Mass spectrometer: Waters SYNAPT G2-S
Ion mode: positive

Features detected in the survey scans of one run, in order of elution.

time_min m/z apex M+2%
2.59 276.956 1.9e2 -
2.60 325.870 4.6e2 -
2.60 264.901 2.7e2 -
2.60 299.168 2.4e2 -
2.60 272.919 2.3e2 -
2.60 152.948 1.7e2 -
2.62 480.853 4.5e2 -
2.62 231.894 4.4e2 -
2.62 137.964 3.2e2 -
2.62 168.016 2.9e2 -
2.62 254.921 2.6e2 -
2.62 121.040 2.5e2 -
2.64 327.074 3.1e3 -
2.64 329.072 1.8e3 -
2.64 238.026 5.9e2 -
2.64 88.023 5.6e2 -
2.64 412.868 4.9e2 -
2.64 369.085 4.9e2 -
2.64 237.886 4.6e2 -
2.64 121.027 3.9e2 -
2.64 210.951 2.7e2 -
2.64 335.166 2.6e2 -
2.64 250.912 2.4e2 -
2.65 236.028 1.2e3 -
2.65 381.121 9.1e2 -
2.65 145.000 4.6e2 -
2.65 244.937 4.3e2 -
2.65 418.882 4.2e2 -
2.65 266.911 3.2e2 -
2.65 123.041 2.8e2 -
2.65 309.941 2.5e2 -
2.65 153.478 1.9e2 -
2.65 127.991 1.7e2 -
2.65 462.842 1.4e2 -
2.67 208.943 3.5e2 -
2.67 280.982 3.4e2 -
2.67 140.069 3.1e2 -
2.67 371.168 1.6e2 -
2.67 204.935 1.5e2 -
2.69 146.031 4.2e2 -
2.69 141.984 3.5e2 -
2.69 258.928 2.9e2 -
2.69 101.951 2.8e2 -
2.69 366.864 2.6e2 -
2.69 268.952 1.9e2 -
2.69 98.962 1.7e2 -
2.69 273.952 1.7e2 -
2.69 164.985 1.7e2 -
2.71 298.875 3.9e2 -
2.71 202.044 3.3e2 -
2.71 195.963 3.2e2 -
2.71 237.939 2.6e2 -
2.71 144.043 2.4e2 -
2.71 153.999 2.1e2 -
2.71 237.011 2.1e2 -
2.73 105.954 3.4e2 -
2.73 264.898 3.1e2 -
2.73 170.991 2.8e2 -
2.73 412.859 2.8e2 -
2.73 88.932 2.5e2 -
2.73 200.973 2.5e2 -
2.75 287.891 4.0e2 -
2.75 172.153 2.8e2 -
2.75 328.257 2.7e2 -
2.75 204.028 2.7e2 -
2.75 154.942 2.2e2 -
2.75 234.914 2.1e2 -
2.75 334.910 1.8e2 -
2.75 228.233 1.8e2 -
2.77 225.914 2.5e2 -
2.77 130.982 2.1e2 -
2.79 305.157 2.0e3 -
2.79 313.181 5.7e2 -
2.79 272.932 2.7e2 -
2.79 212.018 2.6e2 -
2.79 218.931 2.5e2 -
2.79 235.168 1.6e2 -
2.80 195.089 5.2e2 -
2.80 304.895 4.5e2 -
2.80 309.949 4.1e2 -
2.80 314.929 3.8e2 -
2.80 176.972 3.5e2 -
2.80 269.920 2.1e2 -
2.80 319.136 2.0e2 -
2.80 111.024 1.8e2 -
2.82 234.951 8.2e2 -
2.82 78.997 7.7e2 -
2.82 195.087 6.3e2 -
2.82 246.935 2.8e2 -
2.82 265.904 2.6e2 -
2.82 160.986 2.2e2 -
2.82 496.820 2.0e2 -
2.82 236.921 1.7e2 -
2.84 292.073 3.0e2 -
2.84 111.985 2.2e2 -
2.84 370.880 2.1e2 -
2.84 133.976 2.1e2 -
2.86 234.946 2.5e2 -
2.86 183.989 2.4e2 -
2.86 159.117 2.3e2 -
